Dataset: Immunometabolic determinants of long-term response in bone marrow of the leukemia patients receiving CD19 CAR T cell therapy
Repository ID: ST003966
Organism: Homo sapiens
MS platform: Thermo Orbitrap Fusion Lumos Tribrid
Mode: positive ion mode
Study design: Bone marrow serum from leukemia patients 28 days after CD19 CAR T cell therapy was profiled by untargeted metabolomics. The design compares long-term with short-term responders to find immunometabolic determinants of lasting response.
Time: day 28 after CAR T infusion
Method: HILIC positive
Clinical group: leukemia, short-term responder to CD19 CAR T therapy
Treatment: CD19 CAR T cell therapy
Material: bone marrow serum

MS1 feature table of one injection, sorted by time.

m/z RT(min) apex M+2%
140.002 8.58 9.5e5 -
74.096 8.59 1.4e6 -
104.992 8.59 1.4e6 -
124.087 8.59 6.8e5 -
150.076 8.59 3.0e5 -
312.142 8.59 1.8e5 -
302.160 8.60 5.6e5 -
126.136 8.61 1.5e6 -
345.076 8.61 8.7e5 -
323.094 8.61 2.9e5 -
87.055 8.62 1.2e6 -
106.086 8.62 8.9e5 -
203.053 8.62 6.8e5 -
122.081 8.62 3.4e5 -
279.101 8.62 2.8e5 -
265.177 8.62 2.7e5 -
334.186 8.62 2.5e5 -
499.111 8.62 2.3e5 -
317.077 8.62 1.9e5 -
343.016 8.62 1.8e5 -
251.100 8.62 1.8e5 -
331.060 8.63 1.1e6 -
116.034 8.63 5.8e5 -
354.077 8.63 3.3e5 -
274.092 8.63 3.1e5 -
519.140 8.63 3.0e5 -
303.061 8.63 2.9e5 -
485.095 8.63 2.5e5 -
74.024 8.63 1.7e5 -
309.078 8.63 1.7e5 -
125.107 8.64 8.4e5 -
332.095 8.64 7.2e5 -
310.113 8.64 3.8e5 -
292.103 8.64 2.2e5 -
360.150 8.64 1.8e5 -
170.012 8.65 6.3e5 -
213.976 8.65 5.5e5 -
199.069 8.65 1.8e5 -
374.102 8.66 4.2e5 -
139.988 8.66 3.6e5 -
115.086 8.66 3.2e5 -
216.063 8.67 1.5e6 -
238.045 8.67 1.3e6 -
260.027 8.67 7.4e5 -
352.121 8.67 1.9e5 -
195.003 8.67 1.8e5 -
389.071 8.67 1.7e5 -
113.071 8.68 1.9e6 -
373.181 8.68 1.8e6 -
395.163 8.68 1.1e6 -
214.059 8.68 8.8e5 -
417.145 8.68 8.1e5 -
116.071 8.68 8.1e5 -
351.199 8.68 4.8e5 -
70.065 8.68 4.3e5 -
199.082 8.68 3.5e5 -
389.146 8.68 3.0e5 -
114.055 8.68 2.8e5 -
177.100 8.68 2.7e5 -
181.058 8.68 2.2e5 -
134.081 8.68 1.8e5 -
251.112 8.69 9.5e5 -
153.064 8.69 9.0e5 -
118.086 8.69 6.8e5 -
150.064 8.69 3.1e5 -
178.290 8.69 2.5e5 -
131.082 8.69 2.0e5 -
202.180 8.69 1.9e5 -
164.092 8.69 1.8e5 -
273.094 8.69 1.7e5 -
166.098 8.70 2.6e5 -
388.118 8.70 2.1e5 -
343.124 8.70 1.7e5 -
264.119 8.71 6.6e5 -
247.129 8.73 1.1e6 -
269.111 8.73 2.8e5 -
291.093 8.73 1.7e5 -
126.136 8.74 1.5e6 -
186.995 8.75 7.9e5 -
207.098 8.75 3.4e5 -
538.183 8.75 2.3e5 -
191.040 8.76 8.3e5 -
311.124 8.76 5.5e5 -
262.129 8.76 3.7e5 -
333.106 8.76 2.3e5 -
74.096 8.77 1.2e6 -
180.978 8.77 3.7e5 -
300.960 8.77 3.2e5 -
274.023 8.77 2.2e5 -
322.942 8.77 1.9e5 -
278.978 8.77 1.9e5 -
128.954 8.77 1.8e5 -
212.005 8.77 1.6e5 -
104.992 8.78 1.7e6 -
122.081 8.78 3.9e5 -
280.954 8.78 3.4e5 -
268.998 8.78 3.3e5 -
384.115 8.78 3.1e5 -
262.982 8.78 3.0e5 -
158.012 8.78 2.7e5 -
241.023 8.78 2.4e5 -
327.251 8.78 1.7e5 -
288.144 8.80 4.4e5 -
88.076 8.80 2.9e5 -
420.112 8.80 1.8e5 -
124.087 8.81 6.4e5 -
216.985 8.81 3.9e5 -
279.686 8.81 2.9e5 -
214.080 8.81 2.2e5 -
248.124 8.81 2.2e5 -
250.178 8.81 1.8e5 -
189.087 8.82 1.3e6 -
116.071 8.82 5.1e5 -
122.081 8.82 4.9e5 -
217.155 8.82 3.0e5 -
358.996 8.82 2.5e5 -
148.080 8.82 2.5e5 -
168.985 8.82 2.5e5 -
192.098 8.82 2.1e5 -
174.087 8.82 2.0e5 -
129.066 8.82 2.0e5 -
214.119 8.82 1.8e5 -
147.003 8.82 1.1e6 -
80.131 8.82 9.8e5 -
118.086 8.82 8.7e5 -
139.988 8.82 5.6e5 -
271.017 8.82 5.3e5 -
402.960 8.82 4.8e5 -
292.999 8.82 3.2e5 -
190.993 8.82 2.9e5 -
103.013 8.82 2.7e5 -
380.978 8.82 2.4e5 -
142.948 8.82 2.2e5 -
220.108 8.82 2.1e5 -
227.114 8.82 1.9e5 -
120.081 8.82 1.9e5 -
286.140 8.82 1.8e5 -
106.086 8.83 1.1e6 -
294.101 8.83 4.5e5 -
104.071 8.83 1.9e5 -
159.149 8.84 5.5e5 -
296.242 8.84 5.2e5 -
122.081 8.85 3.7e5 -
125.071 8.85 2.9e5 -
140.002 8.86 1.5e6 -
200.997 8.86 1.3e6 -
125.107 8.86 9.4e5 -
181.029 8.86 8.8e5 -
157.975 8.86 7.7e5 -
139.988 8.86 6.1e5 -
283.042 8.86 2.0e5 -
156.113 8.86 1.9e5 -
164.930 8.86 1.7e5 -
214.056 8.87 2.0e5 -
239.014 8.88 5.0e5 -
159.970 8.88 3.3e5 -
97.076 8.89 4.8e5 -
192.074 8.89 2.7e5 -
133.061 8.90 1.2e6 -
248.113 8.90 9.1e5 -
222.080 8.90 8.6e5 -
233.113 8.90 5.3e5 -
282.226 8.90 5.2e5 -
153.066 8.90 4.5e5 -
306.155 8.90 3.9e5 -
109.076 8.90 3.8e5 -
126.103 8.90 3.1e5 -
255.065 8.90 2.9e5 -
180.087 8.90 2.7e5 -
175.001 8.90 1.8e5 -
173.078 8.91 4.9e5 -
241.130 8.91 4.6e5 -
171.089 8.91 3.5e5 -
111.075 8.91 2.8e5 -
200.005 8.91 2.3e5 -
175.053 8.91 2.1e5 -
175.985 8.91 1.9e5 -
140.002 8.92 1.3e6 -
286.033 8.92 6.5e5 -
96.068 8.92 3.9e5 -
108.056 8.92 3.8e5 -
141.983 8.92 2.4e5 -
287.244 8.92 2.4e5 -
187.071 8.92 2.1e5 -
83.060 8.93 1.4e6 -
178.059 8.93 1.4e6 -
124.087 8.93 1.3e6 -
200.041 8.93 8.1e5 -
139.988 8.93 6.0e5 -
259.140 8.93 4.6e5 -
288.029 8.93 2.4e5 -
369.076 8.93 2.2e5 -
175.119 8.93 1.9e5 -
252.993 8.93 1.7e5 -
361.059 8.94 9.0e5 -
125.071 8.94 8.2e5 -
95.060 8.94 6.9e5 -
383.041 8.94 6.2e5 -
214.006 8.94 5.3e5 -
175.071 8.94 5.3e5 -
